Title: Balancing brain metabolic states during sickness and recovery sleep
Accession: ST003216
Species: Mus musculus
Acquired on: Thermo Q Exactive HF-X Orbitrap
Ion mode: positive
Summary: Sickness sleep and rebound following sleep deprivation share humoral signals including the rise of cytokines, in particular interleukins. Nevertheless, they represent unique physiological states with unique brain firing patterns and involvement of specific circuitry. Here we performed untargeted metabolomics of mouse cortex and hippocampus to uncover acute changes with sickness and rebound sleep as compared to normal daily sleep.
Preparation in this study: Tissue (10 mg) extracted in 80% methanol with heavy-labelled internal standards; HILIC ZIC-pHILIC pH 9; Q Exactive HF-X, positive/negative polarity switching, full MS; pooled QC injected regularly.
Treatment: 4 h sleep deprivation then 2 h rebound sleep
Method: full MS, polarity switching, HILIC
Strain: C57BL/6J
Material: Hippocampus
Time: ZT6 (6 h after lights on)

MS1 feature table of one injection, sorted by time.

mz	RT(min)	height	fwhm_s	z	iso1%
184.097	3.20	9.6e5	20	-	-
168.032	3.20	6.7e5	17	-	-
126.022	3.20	5.2e5	16	-	-
85.076	3.22	3.4e6	3	-	-
110.071	3.22	8.8e5	4	-	-
84.056	3.22	7.0e5	4	-	-
103.087	3.22	6.6e5	11	-	-
214.099	3.22	3.9e5	90	-	-
246.114	3.22	3.3e5	21	-	-
202.157	3.22	3.2e5	10	-	-
242.099	3.24	6.5e5	18	-	-
220.124	3.24	3.1e5	19	-	-
214.091	3.25	2.5e6	47	-	-
171.149	3.25	4.5e5	64	-	-
212.070	3.25	3.8e5	11	-	-
372.186	3.29	4.0e5	11	-	-
98.071	3.31	3.1e6	4	-	-
112.087	3.31	2.0e6	4	-	-
337.149	3.31	2.0e6	11	1	16
110.071	3.31	1.2e6	4	-	-
246.170	3.31	1.1e6	15	1	16
97.076	3.31	9.4e5	4	-	-
137.082	3.31	8.2e5	8	-	-
122.071	3.31	7.9e5	4	-	-
219.086	3.31	7.0e5	11	-	-
171.076	3.31	6.5e5	31	-	-
136.087	3.31	5.8e5	6	-	-
212.089	3.31	4.2e5	24	-	-
176.092	3.31	3.5e5	6	-	-
355.159	3.33	1.5e6	11	1	15
218.110	3.33	3.0e5	90	-	-
124.097	3.35	2.3e6	91	-	-
356.287	3.35	2.9e5	91	-	-
113.034	3.37	1.6e6	11	-	-
99.044	3.37	3.7e5	15	-	-
81.033	3.37	3.1e5	10	-	-
194.084	3.39	4.6e6	18	-	-
150.112	3.39	6.4e5	17	-	-
135.101	3.42	3.0e6	20	-	-
172.206	3.48	1.0e6	15	1	9
144.065	3.55	5.5e5	24	-	-
213.095	3.55	3.5e5	88	-	-
162.076	3.61	1.3e6	25	-	-
85.076	3.63	3.1e6	5	-	-
83.060	3.63	2.4e6	5	-	-
98.071	3.63	1.6e6	8	-	-
99.055	3.63	1.3e6	5	-	-
212.098	3.63	9.1e5	5	-	-
103.087	3.63	9.0e5	7	-	-
112.087	3.63	8.1e5	7	-	-
84.056	3.63	6.9e5	7	-	-
245.149	3.63	5.4e5	21	-	-
140.082	3.63	4.7e5	7	-	-
97.076	3.63	4.2e5	7	-	-
76.039	3.63	3.5e5	10	-	-
111.080	3.65	3.1e5	55	-	-
194.084	3.67	4.4e6	32	-	-
239.139	3.67	4.2e6	18	-	-
180.032	3.67	6.9e5	12	-	-
253.128	3.67	4.8e5	14	-	-
212.089	3.67	4.5e5	24	-	-
125.071	3.69	3.6e6	12	-	-
110.071	3.69	8.0e5	8	-	-
122.071	3.69	5.2e5	8	-	-
282.073	3.72	3.7e5	70	-	-
132.065	3.74	1.1e6	17	-	-
114.055	3.80	7.0e5	25	-	-
232.154	3.85	4.8e6	18	1	11
125.071	3.85	4.2e6	58	-	-
118.086	3.85	3.9e6	17	-	-
171.113	3.85	3.7e6	20	-	-
85.076	3.85	3.6e6	3	-	-
135.101	3.85	3.1e6	94	-	-
83.060	3.85	3.0e6	5	-	-
98.071	3.85	2.0e6	8	-	-
112.087	3.85	1.3e6	8	-	-
110.071	3.85	1.1e6	5	-	-
99.055	3.85	1.1e6	5	-	-
122.071	3.85	7.1e5	8	-	-
140.082	3.85	7.1e5	9	-	-
97.076	3.85	7.0e5	8	-	-
84.056	3.85	6.5e5	10	-	-
149.082	3.85	3.2e5	10	-	-
87.055	3.85	3.0e5	8	-	-
124.097	3.89	2.1e6	7	-	-
241.058	3.89	3.4e5	16	-	-
212.090	3.91	5.6e5	9	-	-
136.087	3.91	3.8e5	14	-	-
137.082	3.93	3.6e5	11	-	-
123.066	3.93	3.1e5	9	-	-
332.331	3.95	3.4e5	46	1	28
139.050	3.97	2.0e6	15	1	7
159.065	3.97	4.2e5	79	-	-
212.089	3.99	4.3e5	25	-	-
268.065	3.99	4.0e5	12	-	-
124.097	4.01	2.0e6	7	-	-
67.025	4.01	1.7e6	7	-	-
268.110	4.01	1.2e6	18	-	-
268.068	4.01	1.1e6	12	1	10
141.066	4.02	5.1e6	19	1	7
